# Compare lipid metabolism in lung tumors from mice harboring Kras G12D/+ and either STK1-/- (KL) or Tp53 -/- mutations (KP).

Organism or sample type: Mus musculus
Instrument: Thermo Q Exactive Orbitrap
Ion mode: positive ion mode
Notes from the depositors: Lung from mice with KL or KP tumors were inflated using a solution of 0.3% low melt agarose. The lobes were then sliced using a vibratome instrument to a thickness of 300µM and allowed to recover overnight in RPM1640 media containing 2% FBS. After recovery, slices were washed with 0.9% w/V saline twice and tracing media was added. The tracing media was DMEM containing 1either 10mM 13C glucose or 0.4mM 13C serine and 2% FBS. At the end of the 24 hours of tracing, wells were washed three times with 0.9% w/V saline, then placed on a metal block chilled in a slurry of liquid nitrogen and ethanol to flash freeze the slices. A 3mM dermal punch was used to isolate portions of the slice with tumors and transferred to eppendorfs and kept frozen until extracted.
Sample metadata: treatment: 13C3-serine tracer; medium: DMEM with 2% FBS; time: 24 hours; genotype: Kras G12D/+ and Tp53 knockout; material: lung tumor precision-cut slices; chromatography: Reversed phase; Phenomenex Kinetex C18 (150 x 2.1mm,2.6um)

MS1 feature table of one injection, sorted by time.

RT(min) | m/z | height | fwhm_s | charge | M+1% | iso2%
12.74 | 793.702 | 8.1e5 | 8 | - | - | -
12.74 | 793.571 | 6.3e5 | 4 | - | - | -
12.75 | 820.585 | 3.2e6 | 5 | 1 | 78 | -
12.75 | 611.539 | 2.3e6 | 5 | 1 | 42 | -
12.75 | 802.574 | 1.6e6 | 6 | - | - | -
12.75 | 808.775 | 1.3e6 | 18 | 1 | 62 | -
12.75 | 876.668 | 1.1e6 | 5 | - | - | -
12.75 | 936.750 | 9.8e5 | 9 | - | - | -
12.75 | 1602.233 | 9.1e5 | 16 | - | - | -
12.75 | 823.666 | 8.8e5 | 8 | - | - | -
12.75 | 1562.209 | 8.7e5 | 4 | - | - | -
12.75 | 878.817 | 7.7e5 | 5 | - | - | -
12.75 | 1508.132 | 7.2e5 | 7 | - | - | -
12.75 | 1549.253 | 6.3e5 | 8 | - | - | -
12.75 | 587.540 | 5.8e5 | 5 | - | - | -
12.76 | 774.540 | 4.9e6 | 6 | 1 | 51 | -
12.76 | 1534.212 | 1.7e6 | 6 | 1 | 76 | -
12.76 | 1481.115 | 1.7e6 | 10 | 1 | 62 | -
12.76 | 687.628 | 1.5e6 | 5 | 1 | 44 | -
12.76 | 792.647 | 1.2e6 | 6 | 1 | 48 | -
12.77 | 1490.152 | 1.9e6 | 6 | 1 | 76 | 53
12.77 | 908.797 | 9.4e5 | 10 | - | - | -
12.77 | 767.540 | 6.2e5 | 6 | - | - | -
12.78 | 744.665 | 5.2e6 | 17 | - | - | -
12.78 | 541.482 | 3.2e6 | 4 | 1 | 30 | -
12.78 | 1540.165 | 3.2e6 | 10 | - | - | -
12.78 | 623.503 | 1.9e6 | 5 | - | - | -
12.78 | 563.464 | 1.7e6 | 5 | 1 | 37 | -
12.78 | 1600.224 | 1.5e6 | 7 | 1 | 115 | -
12.78 | 956.806 | 1.3e6 | 19 | - | - | -
12.78 | 716.595 | 1.3e6 | 4 | 1 | 47 | -
12.78 | 783.654 | 1.1e6 | 6 | - | - | -
12.78 | 801.559 | 1.1e6 | 6 | - | - | -
12.78 | 690.543 | 1.0e6 | 23 | - | - | -
12.78 | 817.701 | 8.3e5 | 7 | - | - | -
12.78 | 803.577 | 7.7e5 | 8 | - | - | -
12.78 | 1532.137 | 7.7e5 | 6 | - | - | -
12.78 | 1494.184 | 7.4e5 | 6 | - | - | -
12.78 | 808.621 | 5.4e5 | 5 | - | - | -
12.79 | 641.513 | 4.5e6 | 5 | 1 | 60 | 22
12.79 | 906.790 | 2.9e6 | 38 | - | - | -
12.79 | 1517.167 | 2.3e6 | 8 | 1 | 45 | -
12.79 | 812.543 | 2.0e6 | 12 | - | - | -
12.79 | 1553.218 | 2.0e6 | 6 | - | - | -
12.79 | 890.816 | 1.4e6 | 17 | - | - | -
12.79 | 850.630 | 1.2e6 | 13 | 1 | 60 | -
12.79 | 663.495 | 1.0e6 | 5 | - | - | -
12.79 | 775.631 | 7.9e5 | 8 | - | - | -
12.79 | 1448.103 | 6.4e5 | 7 | - | - | -
12.79 | 596.524 | 1.2e6 | 5 | - | - | -
12.79 | 1547.248 | 1.1e6 | 5 | - | - | -
12.79 | 598.603 | 6.7e5 | 4 | - | - | -
12.79 | 520.472 | 6.4e5 | 5 | - | - | -
12.79 | 956.836 | 5.9e5 | 12 | - | - | -
12.80 | 782.650 | 1.7e6 | 7 | - | - | -
12.80 | 871.624 | 1.0e6 | 7 | - | - | -
12.80 | 624.506 | 8.2e5 | 6 | - | - | -
12.80 | 580.592 | 8.0e5 | 4 | - | - | -
12.80 | 891.716 | 7.1e5 | 3 | - | - | -
12.80 | 819.592 | 6.9e5 | 31 | - | - | -
12.81 | 1541.170 | 2.8e6 | 9 | 1 | 114 | 90
12.81 | 1509.164 | 1.4e6 | 5 | 1 | 49 | -
12.81 | 807.634 | 1.1e6 | 8 | 1 | 62 | -
12.81 | 605.538 | 8.5e5 | 7 | - | - | -
12.81 | 1609.242 | 6.7e5 | 9 | - | - | -
12.81 | 639.495 | 6.1e5 | 8 | - | - | -
12.82 | 599.503 | 5.0e6 | 6 | - | - | -
12.82 | 617.513 | 4.8e6 | 6 | 1 | 41 | 11
12.82 | 734.605 | 3.6e6 | 8 | 1 | 60 | -
12.82 | 697.365 | 3.6e6 | 5 | 1 | 27 | -
12.82 | 1498.120 | 3.2e6 | 5 | 1 | 98 | -
12.82 | 745.669 | 3.0e6 | 25 | - | - | -
12.82 | 1474.120 | 1.2e6 | 5 | 1 | 77 | 83
12.82 | 1503.146 | 8.1e5 | 3 | - | - | -
12.82 | 1548.250 | 6.4e5 | 8 | - | - | -
12.83 | 750.581 | 1.4e6 | 7 | - | - | -
12.83 | 862.821 | 5.6e5 | 3 | - | - | -
12.84 | 1500.134 | 3.7e6 | 5 | 1 | 87 | 42
12.84 | 1584.231 | 2.7e6 | 6 | 1 | 91 | 45
12.84 | 1566.181 | 1.7e6 | 3 | 1 | 56 | 43
12.84 | 1524.134 | 1.5e6 | 5 | 1 | 68 | 55
12.84 | 613.555 | 1.3e6 | 5 | 1 | 56 | -
12.84 | 846.637 | 8.3e5 | 6 | - | - | -
12.84 | 1547.182 | 6.4e5 | 7 | - | - | -
12.85 | 1534.177 | 6.0e6 | 5 | 1 | 108 | 53
12.85 | 1492.130 | 5.4e6 | 5 | 1 | 98 | 56
12.85 | 1552.216 | 3.8e6 | 6 | - | - | -
12.85 | 1560.231 | 3.1e6 | 7 | 1 | 54 | 40
12.85 | 1610.245 | 1.0e6 | 7 | 1 | 80 | -
12.85 | 1554.222 | 9.1e5 | 8 | 1 | 72 | -
12.85 | 1519.185 | 7.0e5 | 7 | - | - | -
12.85 | 1515.115 | 6.1e5 | 6 | 1 | 87 | -
12.86 | 1573.262 | 2.7e6 | 7 | 1 | 93 | 51
12.86 | 1584.191 | 1.1e6 | 6 | - | - | -
12.86 | 606.530 | 6.2e5 | 6 | - | - | -
12.86 | 1556.159 | 5.8e5 | 4 | - | - | -
12.86 | 552.635 | 5.7e5 | 5 | - | - | -
12.86 | 1550.152 | 5.4e5 | 3 | - | - | -
12.86 | 1626.241 | 3.0e6 | 6 | 1 | 97 | 54
12.86 | 1522.177 | 2.4e6 | 13 | 1 | 93 | -
